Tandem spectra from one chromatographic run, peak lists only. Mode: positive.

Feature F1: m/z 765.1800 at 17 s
85.029	2
227.092	2
253.039	6
303.009	8
313.060	4
365.106	100
366.109	13
423.063	14
423.114	3
424.067	2

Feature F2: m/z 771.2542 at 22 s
267.084	2
365.106	100
366.108	12
429.137	38
430.141	7

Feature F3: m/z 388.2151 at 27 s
105.033	8
140.068	100
145.050	7
163.076	27
173.012	56
191.023	54
194.244	8
199.094	15
207.922	8
213.073	8
219.017	11
271.049	43
273.064	12

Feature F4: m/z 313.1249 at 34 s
89.059	2
95.049	2
99.044	2
100.966	2
107.085	2
109.101	2
180.088	3
262.286	2
295.116	3
313.125	100

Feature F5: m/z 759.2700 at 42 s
54.066	2
79.006	2
251.088	6
369.116	23
413.143	100
414.144	18

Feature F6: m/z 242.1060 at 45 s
71.049	41
81.070	35
87.044	79
95.049	84
97.065	50
99.044	97
107.086	39
109.065	54
123.080	47
137.060	40
156.995	40
165.091	65
167.071	52
175.097	75
179.070	63
179.107	47
198.021	35
207.066	64
207.102	36
223.096	38
225.112	40
242.107	100

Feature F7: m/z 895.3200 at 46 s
79.112	5
86.062	5
222.824	7
226.276	7
241.060	7
301.958	8
413.142	100
414.147	11
505.170	26

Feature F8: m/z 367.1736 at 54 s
140.068	8
183.099	100
184.103	10
207.063	20
208.066	2

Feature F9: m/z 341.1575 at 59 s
59.050	2
59.960	2
85.028	2
114.091	10
139.136	2
140.068	10
167.070	3
167.160	3
181.084	44
182.087	10
183.099	51
184.102	4
311.328	2
323.149	8
341.158	100

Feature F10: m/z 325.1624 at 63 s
59.050	2
70.065	4
85.029	5
85.065	3
107.086	2
123.081	3
141.091	3
209.183	2
213.124	2
325.162	100

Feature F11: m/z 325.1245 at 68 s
59.050	4
61.996	2
70.065	4
71.050	4
87.044	5
109.065	3
307.117	3
308.999	3
325.125	100

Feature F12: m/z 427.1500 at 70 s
78.035	5
83.049	9
127.075	6
137.060	11
139.039	5
140.068	100
153.848	5
161.060	6
163.855	5
189.052	12
195.063	6
225.110	12
229.949	6
255.120	9
265.105	32
266.109	6
397.712	5

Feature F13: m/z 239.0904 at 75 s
59.050	39
87.044	15
89.060	21
95.049	21
99.044	13
105.034	96
109.065	14
121.065	12
123.044	20
133.065	14
139.039	32
147.080	16
151.075	27
163.076	80
164.079	13
175.076	31
179.071	54
193.087	39
203.070	27
221.081	40
221.118	13
239.089	100

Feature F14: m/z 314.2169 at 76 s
87.044	12
105.034	15
131.071	3
149.060	100
219.123	4
237.133	2

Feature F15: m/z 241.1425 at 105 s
71.050	7
95.049	14
97.065	7
99.044	18
109.065	7
111.081	14
123.081	11
125.060	6
135.081	9
137.096	7
155.107	6
163.076	6
163.112	6
165.091	7
177.091	11
181.086	13
195.102	9
205.087	6
205.123	8
223.098	6
223.133	13
241.142	100

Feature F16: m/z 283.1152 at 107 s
81.070	1
95.049	1
97.065	1
99.044	3
109.065	1
123.081	1
125.060	1
127.075	1
143.070	1
161.097	1
165.090	1
187.111	1
189.091	1
205.123	1
207.102	1
229.122	1
241.016	2
247.133	2
259.026	1
265.141	25
266.145	4
283.115	100

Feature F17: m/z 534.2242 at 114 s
105.070	6
127.040	5
133.065	12
137.060	100
138.063	8
147.044	6
149.060	8
161.060	58
162.063	6
167.071	10
179.070	5
181.050	17
193.086	32
231.054	17
271.097	31
272.100	6
273.112	5
285.111	7
287.080	39
297.112	9
305.091	17
315.122	11

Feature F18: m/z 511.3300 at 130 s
137.060	3
167.071	4
181.050	11
267.157	100
268.160	14

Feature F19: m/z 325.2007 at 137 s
71.049	8
93.070	9
95.049	11
95.086	11
97.065	9
99.044	25
107.086	10
109.065	14
111.081	10
119.086	8
121.065	8
123.081	17
125.096	12
135.080	10
149.096	9
151.075	9
161.096	8
165.091	11
289.143	10
289.179	8
307.152	11
325.199	100

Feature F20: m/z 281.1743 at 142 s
71.050	21
81.070	23
93.070	27
95.049	21
95.086	39
99.044	38
105.034	32
107.049	35
107.086	31
109.065	30
109.101	22
119.086	21
123.081	27
125.060	30
133.101	22
135.081	25
137.096	26
165.091	29
183.102	23
245.154	29
263.164	44
281.173	100

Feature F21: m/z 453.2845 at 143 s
93.070	4
95.049	5
95.086	4
97.065	4
99.044	5
107.086	4
109.065	6
119.086	3
121.101	3
123.081	6
125.060	4
125.096	6
127.075	3
135.081	4
145.101	3
149.096	3
153.091	4
165.091	3
167.071	3
181.086	3
435.233	5
453.284	100

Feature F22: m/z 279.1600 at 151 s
71.049	34
81.070	29
93.070	26
95.049	20
95.086	24
105.070	21
107.086	34
109.065	48
111.081	25
121.101	25
123.081	23
125.096	27
133.101	20
135.080	22
145.101	23
149.096	35
153.091	20
163.112	38
175.076	24
243.138	49
261.148	51
279.157	100

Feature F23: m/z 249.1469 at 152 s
69.070	6
81.070	8
93.070	8
95.049	6
95.086	7
99.044	7
107.086	8
109.065	7
109.102	6
119.086	7
121.065	8
121.101	7
133.101	9
135.081	6
145.101	9
161.096	6
163.112	10
189.128	8
191.107	7
231.139	9
232.133	9
249.147	100

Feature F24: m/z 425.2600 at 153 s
81.070	45
85.065	45
93.070	49
95.049	70
95.086	53
97.065	51
99.044	100
107.086	71
109.065	75
109.101	53
111.081	44
123.081	77
125.060	47
125.096	99
127.076	66
127.112	45
135.081	48
137.096	43
149.096	57
153.091	56
165.091	53
183.102	45

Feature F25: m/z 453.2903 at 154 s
81.070	4
85.065	3
89.060	6
93.070	3
95.049	3
95.086	5
99.044	5
107.086	4
109.065	5
111.081	5
123.081	4
125.096	8
127.076	4
135.081	3
149.096	3
153.091	3
165.091	4
213.112	5
227.128	3
417.213	6
435.279	6
453.288	100

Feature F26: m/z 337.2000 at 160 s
71.050	6
81.070	7
93.070	7
95.049	7
95.086	8
99.044	9
107.086	11
109.065	10
111.081	6
123.081	9
125.060	6
125.096	15
127.112	6
135.081	7
143.107	12
149.096	7
151.076	6
153.091	6
165.091	8
277.144	6
319.190	6
337.198	100

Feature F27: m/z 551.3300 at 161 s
81.070	48
89.060	76
93.070	54
95.049	55
95.086	47
97.065	56
99.044	48
107.086	57
109.065	63
123.081	57
125.096	100
133.086	45
133.101	45
135.081	46
140.068	82
141.091	43
149.096	42
151.075	49
153.091	43
163.112	47
184.074	43
227.128	95

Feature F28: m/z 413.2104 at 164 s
81.070	9
93.070	10
95.049	13
95.086	11
97.065	10
99.044	21
107.086	14
109.065	12
123.081	12
125.096	20
127.076	10
127.112	11
141.091	12
143.107	10
149.060	8
149.096	10
153.091	12
155.107	9
183.102	11
209.117	15
211.095	13
413.215	100

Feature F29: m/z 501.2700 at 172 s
71.050	43
85.065	41
93.070	48
95.049	47
95.086	56
97.065	42
99.044	85
107.086	61
109.065	65
121.101	40
123.081	64
125.060	42
125.096	100
135.081	41
141.091	42
143.107	42
149.096	49
153.091	44
165.091	50
175.112	44
183.102	67
227.128	64

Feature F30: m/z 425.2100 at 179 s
71.049	10
81.070	12
93.070	14
95.049	12
95.086	16
97.065	11
99.044	18
107.086	18
109.065	15
109.101	10
111.081	12
121.101	10
123.081	14
125.096	19
135.081	15
149.096	18
153.091	12
163.112	11
165.091	10
209.116	11
213.112	10
425.208	100

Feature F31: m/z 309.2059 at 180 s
71.050	37
81.070	32
85.065	27
93.070	30
95.086	36
99.044	100
99.081	29
107.086	39
109.065	34
109.101	42
119.086	23
121.101	27
123.081	63
125.096	39
127.112	40
149.096	28
163.112	27
165.091	24
205.123	26
273.185	45
291.195	83
309.204	89

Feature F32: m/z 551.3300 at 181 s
81.070	64
83.086	50
93.070	44
95.049	59
95.086	54
97.065	47
99.044	47
107.086	69
109.065	44
111.080	52
123.081	67
125.096	100
140.068	46
143.107	45
149.097	46
153.091	42
163.112	44
165.090	47
184.073	49
189.112	43
213.112	78
227.128	87

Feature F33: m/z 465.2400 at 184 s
71.049	20
81.070	29
93.070	27
95.049	22
95.086	34
99.044	30
107.086	31
109.065	24
109.101	30
119.086	20
121.101	20
123.042	22
123.081	29
125.096	47
133.101	21
135.081	20
149.097	21
153.091	24
155.107	21
165.091	20
249.110	41
465.237	100

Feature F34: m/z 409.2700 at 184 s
71.050	55
81.070	46
85.065	85
93.070	54
95.086	56
97.065	56
99.044	96
107.086	67
109.065	69
109.101	51
119.086	53
121.101	43
123.081	59
125.096	100
127.112	61
135.081	47
137.096	62
149.096	49
155.107	53
165.091	45
205.123	51
223.133	50

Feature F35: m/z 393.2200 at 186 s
81.070	23
93.070	23
95.049	21
95.086	27
99.044	47
99.081	21
107.086	33
109.065	30
109.101	20
111.080	20
123.081	32
125.096	45
127.076	21
127.112	26
133.101	22
135.081	22
149.096	24
155.107	20
163.112	20
205.122	20
213.112	23
393.225	100

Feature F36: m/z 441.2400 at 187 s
71.049	53
81.070	58
85.065	49
93.070	62
95.049	59
95.086	88
97.065	48
99.044	100
107.086	79
109.065	69
109.101	52
123.081	71
125.096	93
127.076	57
127.112	58
149.096	63
153.091	66
155.107	63
163.112	54
167.107	55
183.102	48
209.117	53

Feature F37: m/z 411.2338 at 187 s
71.050	12
81.070	14
83.049	13
85.065	19
93.070	18
95.086	15
99.044	26
107.086	22
109.065	14
109.101	17
121.101	22
123.081	21
125.096	28
127.112	20
149.096	14
153.091	13
155.107	12
167.107	20
183.102	14
205.123	12
240.160	15
411.236	100

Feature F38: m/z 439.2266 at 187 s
81.070	10
83.086	13
85.065	12
93.070	13
95.086	22
99.044	14
107.086	18
109.065	12
109.101	10
111.081	12
121.101	13
123.081	14
125.096	17
133.101	9
135.081	11
135.117	12
149.096	14
163.112	15
209.116	14
213.112	10
227.128	19
439.230	100

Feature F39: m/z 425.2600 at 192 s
71.050	14
81.070	17
83.049	13
93.070	16
95.086	19
99.044	23
101.060	13
107.086	23
109.065	15
109.101	14
121.101	12
123.081	17
125.096	23
135.081	14
145.101	13
153.091	13
163.112	21
165.091	12
183.102	13
209.117	13
227.128	13
425.255	100

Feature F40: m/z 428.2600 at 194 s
71.050	61
81.070	68
83.049	54
93.070	74
95.049	58
95.086	81
97.065	48
99.044	100
107.086	86
109.065	59
109.101	73
119.086	49
121.101	58
123.081	84
125.096	98
127.075	61
127.112	48
137.096	49
155.107	57
163.076	62
163.112	52
183.102	56

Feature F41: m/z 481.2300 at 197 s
81.070	16
85.065	13
93.070	18
95.086	20
97.065	13
99.044	23
107.086	23
109.065	19
109.101	19
119.086	13
121.101	18
123.042	17
123.081	18
125.096	29
127.112	20
133.102	17
135.081	14
137.096	15
149.096	17
153.091	15
183.102	16
481.234	100

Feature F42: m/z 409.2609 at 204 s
69.070	13
71.086	9
81.070	13
83.086	9
89.060	16
93.070	10
95.086	15
97.101	11
99.044	16
107.086	12
109.065	10
109.101	13
111.117	11
121.101	9
123.081	13
125.096	16
127.112	10
135.080	10
149.096	9
155.107	9
195.123	15
409.260	100

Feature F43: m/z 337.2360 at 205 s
71.049	6
71.086	10
81.070	11
85.065	6
93.070	10
95.049	6
95.086	13
97.065	7
99.044	9
99.080	10
107.086	12
109.065	8
109.101	8
119.086	7
121.101	9
123.081	9
125.096	8
133.101	7
149.096	8
163.112	6
296.258	9
337.235	100

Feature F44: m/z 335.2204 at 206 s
67.055	6
71.049	4
71.086	6
81.070	7
85.065	5
93.070	5
95.086	8
99.081	6
107.086	5
109.101	13
119.086	4
121.101	4
123.081	4
125.096	5
147.117	3
155.107	9
165.128	4
173.117	23
174.121	4
183.138	7
317.210	5
335.219	100

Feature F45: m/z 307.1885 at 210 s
71.086	20
81.070	20
93.070	17
95.049	14
95.086	22
99.081	17
105.070	15
107.086	16
109.065	16
109.101	17
121.102	14
123.081	27
135.081	14
137.096	14
149.096	17
151.076	15
179.107	14
261.185	14
271.169	14
289.180	69
290.183	16
307.188	100

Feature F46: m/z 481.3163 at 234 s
71.086	19
81.070	27
85.065	19
89.060	20
93.070	29
95.086	36
97.065	18
99.044	29
99.080	25
107.085	35
109.065	24
109.101	28
111.081	20
119.085	22
121.101	19
123.080	34
125.096	30
133.101	23
135.081	21
149.096	26
153.091	21
481.324	100

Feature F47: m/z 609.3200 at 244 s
81.070	51
89.060	47
93.070	51
95.049	34
95.086	65
97.101	36
99.044	43
99.080	33
107.086	48
109.101	43
119.085	35
121.101	38
123.080	42
125.096	62
127.075	33
133.101	41
149.096	36
153.092	43
163.112	36
185.060	35
493.242	43
609.319	100

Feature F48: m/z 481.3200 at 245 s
71.086	40
81.070	45
83.086	23
93.070	39
95.086	51
97.065	22
99.044	33
99.081	25
107.086	39
109.065	26
109.101	47
119.086	24
121.101	32
123.081	31
125.096	37
127.112	30
133.101	24
135.080	25
135.117	24
149.096	26
163.112	25
481.319	100

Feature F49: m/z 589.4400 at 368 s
66.084	5
77.080	6
199.013	8
211.829	7
269.251	7
277.141	8
283.264	13
305.173	10
314.871	8
406.022	8
490.219	7
505.532	9
524.558	9
589.445	100

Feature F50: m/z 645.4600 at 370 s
59.049	7
233.077	15
281.192	8
304.234	9
333.167	100
645.467	51

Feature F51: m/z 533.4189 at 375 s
62.008	2
93.915	3
159.116	3
232.237	3
247.236	3
249.146	100
250.150	13
533.414	35

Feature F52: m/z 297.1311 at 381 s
61.063	4
63.897	4
76.046	4
78.970	4
87.044	21
90.977	6
257.903	5
279.232	8
297.131	100

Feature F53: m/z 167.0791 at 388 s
87.044	45
124.087	100
125.071	9
125.082	16
125.090	8
148.087	2
150.066	5
167.080	35

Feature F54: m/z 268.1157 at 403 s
73.029	4
87.044	53
90.977	39
98.984	10
101.060	65
132.987	4
158.964	8
172.097	64
173.101	8
186.113	100
187.116	10
194.079	5
208.095	6
268.115	18

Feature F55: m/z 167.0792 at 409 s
84.044	4
87.044	64
88.047	4
124.087	100
125.071	9
125.082	16
125.091	8
148.087	3
150.066	4
167.080	35

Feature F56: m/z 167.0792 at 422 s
84.044	3
87.044	43
109.076	3
124.087	100
125.071	8
125.082	13
125.091	6
167.080	27

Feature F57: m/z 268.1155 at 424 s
73.029	4
86.060	3
87.044	41
90.977	50
98.984	6
101.060	57
132.987	4
158.964	14
172.097	64
173.100	5
186.113	100
187.116	12
194.079	4
208.094	4
268.115	23

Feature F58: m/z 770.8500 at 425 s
56.962	5
59.050	7
60.923	5
71.962	6
90.977	45
101.090	5
158.964	55
175.099	7
226.952	100

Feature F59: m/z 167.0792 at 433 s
84.045	4
87.044	71
88.048	3
109.076	3
124.087	100
125.071	11
125.083	17
125.091	6
126.067	3
150.067	4
167.080	41

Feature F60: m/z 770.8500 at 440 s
54.964	3
90.977	33
130.972	3
158.964	44
226.952	100
362.927	13
430.915	4
520.645	3
650.061	3
749.145	4

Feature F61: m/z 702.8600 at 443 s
57.034	3
59.050	11
89.060	3
90.977	49
158.964	68
226.952	100
261.184	2
294.939	3
309.279	9
314.683	2
362.927	23
380.295	2
624.239	2

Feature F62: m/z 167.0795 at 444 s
84.044	4
87.044	78
88.047	6
109.076	3
124.087	100
125.071	9
125.082	20
125.091	8
148.087	4
149.082	4
167.080	46

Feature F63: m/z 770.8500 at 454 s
80.917	3
90.977	37
158.964	50
226.952	100
315.091	4
362.927	6
420.329	3

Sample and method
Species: Homo sapiens
Mass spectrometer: Q Exactive
Method: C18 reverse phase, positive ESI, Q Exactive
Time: day 3
Material: colostrum
Extract: ethanol-water (9:1)
Repository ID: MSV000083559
